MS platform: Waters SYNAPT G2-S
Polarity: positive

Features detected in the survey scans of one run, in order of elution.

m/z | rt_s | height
132.081 | 40 | 5.9e2
221.079 | 40 | 5.7e2
211.131 | 41 | 2.3e3
179.118 | 41 | 2.2e3
459.474 | 41 | 2.1e3
227.118 | 41 | 2.1e3
265.142 | 41 | 2.1e3
195.099 | 41 | 2.0e3
253.141 | 41 | 1.9e3
283.152 | 41 | 1.6e3
221.082 | 41 | 1.1e3
209.116 | 41 | 1.0e3
222.149 | 41 | 9.8e2
213.112 | 41 | 9.6e2
335.184 | 41 | 7.8e2
111.080 | 41 | 7.2e2
277.143 | 41 | 6.3e2
293.174 | 41 | 6.2e2
135.044 | 41 | 6.0e2
247.088 | 42 | 2.4e3
117.057 | 42 | 8.1e2
245.129 | 42 | 7.7e2
538.163 | 42 | 5.1e2
347.186 | 44 | 1.9e3
124.075 | 44 | 1.8e3
295.189 | 44 | 1.4e3
182.118 | 44 | 9.9e2
377.196 | 44 | 8.9e2
243.113 | 44 | 8.2e2
245.119 | 44 | 7.4e2
170.063 | 45 | 2.3e3
136.075 | 45 | 1.5e3
180.102 | 46 | 2.4e3
201.162 | 46 | 2.3e3
195.113 | 46 | 1.9e3
206.081 | 46 | 1.8e3
195.149 | 46 | 1.8e3
209.164 | 46 | 1.5e3
221.128 | 46 | 1.3e3
175.086 | 46 | 1.2e3
138.056 | 46 | 1.2e3
168.101 | 46 | 1.2e3
232.097 | 46 | 1.1e3
163.086 | 46 | 1.1e3
181.134 | 46 | 9.5e2
311.183 | 46 | 7.9e2
220.097 | 46 | 7.2e2
169.098 | 47 | 2.4e3
179.106 | 47 | 2.4e3
130.065 | 47 | 2.3e3
159.116 | 47 | 2.3e3
128.062 | 47 | 2.2e3
219.113 | 47 | 2.2e3
235.170 | 47 | 2.2e3
131.085 | 47 | 2.2e3
163.075 | 47 | 2.2e3
193.122 | 47 | 2.1e3
149.071 | 47 | 2.1e3
192.102 | 47 | 2.1e3
233.154 | 47 | 2.1e3
238.107 | 47 | 2.1e3
199.146 | 47 | 2.0e3
115.054 | 47 | 2.0e3
150.091 | 47 | 1.9e3
150.055 | 47 | 1.9e3
229.122 | 47 | 1.9e3
205.159 | 47 | 1.9e3
280.119 | 47 | 1.9e3
194.081 | 47 | 1.8e3
236.092 | 47 | 1.8e3
189.090 | 47 | 1.8e3
201.126 | 47 | 1.7e3
191.082 | 47 | 1.7e3
194.154 | 47 | 1.7e3
224.092 | 47 | 1.7e3
163.039 | 47 | 1.7e3
167.071 | 47 | 1.6e3
125.059 | 47 | 1.6e3
217.157 | 47 | 1.6e3
327.158 | 47 | 1.6e3
173.095 | 47 | 1.6e3
157.101 | 47 | 1.6e3
194.117 | 47 | 1.6e3
171.115 | 47 | 1.6e3
227.107 | 47 | 1.6e3
205.097 | 47 | 1.5e3
166.097 | 47 | 1.5e3
248.129 | 47 | 1.5e3
126.091 | 47 | 1.5e3
208.133 | 47 | 1.5e3
193.098 | 47 | 1.4e3
155.084 | 47 | 1.4e3
138.091 | 47 | 1.4e3
178.122 | 47 | 1.4e3
307.165 | 47 | 1.4e3
222.112 | 47 | 1.4e3
219.174 | 47 | 1.4e3
187.111 | 47 | 1.4e3
294.135 | 47 | 1.4e3
226.108 | 47 | 1.4e3
